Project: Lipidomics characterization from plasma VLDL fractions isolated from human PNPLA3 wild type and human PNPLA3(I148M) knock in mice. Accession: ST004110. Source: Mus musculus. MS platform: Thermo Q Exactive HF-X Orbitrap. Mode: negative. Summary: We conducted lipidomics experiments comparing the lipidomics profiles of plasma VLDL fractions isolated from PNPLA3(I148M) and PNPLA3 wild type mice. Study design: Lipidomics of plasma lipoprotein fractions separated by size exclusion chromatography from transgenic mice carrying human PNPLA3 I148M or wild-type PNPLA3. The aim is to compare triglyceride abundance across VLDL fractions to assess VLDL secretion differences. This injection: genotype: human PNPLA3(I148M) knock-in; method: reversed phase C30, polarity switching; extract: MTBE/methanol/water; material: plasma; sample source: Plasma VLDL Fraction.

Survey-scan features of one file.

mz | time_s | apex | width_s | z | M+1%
248.9060 | 83 | 2.0e5 | 6 | - | -
309.1715 | 84 | 2.5e5 | 9 | 1 | 19
249.0072 | 84 | 1.9e5 | 13 | - | -
236.1056 | 84 | 1.4e5 | 7 | - | -
333.0775 | 84 | 1.1e5 | 7 | - | -
225.0143 | 84 | 9.3e4 | 23 | - | -
207.1388 | 84 | 8.2e4 | 7 | - | -
404.1508 | 85 | 9.5e4 | 11 | - | -
221.1545 | 85 | 8.1e4 | 9 | - | -
239.1292 | 86 | 2.2e5 | 9 | - | -
224.8034 | 86 | 1.0e5 | 67 | - | -
317.0824 | 86 | 8.6e4 | 10 | - | -
409.1087 | 88 | 2.4e5 | 8 | 1 | 32
523.1020 | 88 | 2.1e5 | 8 | 1 | 28
249.0418 | 89 | 3.1e5 | 33 | - | -
215.8683 | 91 | 2.7e5 | 4 | - | -
225.8972 | 91 | 2.0e5 | 5 | - | -
217.8654 | 91 | 1.9e5 | 6 | - | -
282.0985 | 91 | 1.0e5 | 8 | - | -
250.9808 | 91 | 8.2e4 | 26 | - | -
248.9539 | 95 | 2.3e5 | 8 | - | -
265.1578 | 96 | 4.0e5 | 13 | 1 | 21
208.0978 | 99 | 1.0e5 | 10 | - | -
388.1561 | 100 | 3.4e5 | 12 | - | -
289.0876 | 100 | 8.1e4 | 7 | - | -
239.1655 | 102 | 1.0e5 | 6 | - | -
389.1597 | 103 | 1.1e5 | 11 | - | -
297.1534 | 104 | 3.0e5 | 12 | 1 | 15
502.1496 | 104 | 1.6e5 | 11 | - | -
248.9538 | 107 | 2.0e5 | 5 | - | -
249.0061 | 107 | 1.7e5 | 14 | - | -
249.0498 | 108 | 3.0e5 | 6 | - | -
248.9376 | 109 | 9.1e4 | 10 | - | -
248.9452 | 115 | 1.8e5 | 4 | - | -
309.1742 | 116 | 1.0e5 | 12 | - | -
586.3158 | 117 | 8.1e4 | 12 | 1 | 44
248.9048 | 119 | 3.5e5 | 4 | - | -
222.8977 | 119 | 1.3e5 | 75 | - | -
227.9065 | 119 | 1.3e5 | 7 | - | -
225.8971 | 120 | 2.2e5 | 5 | - | -
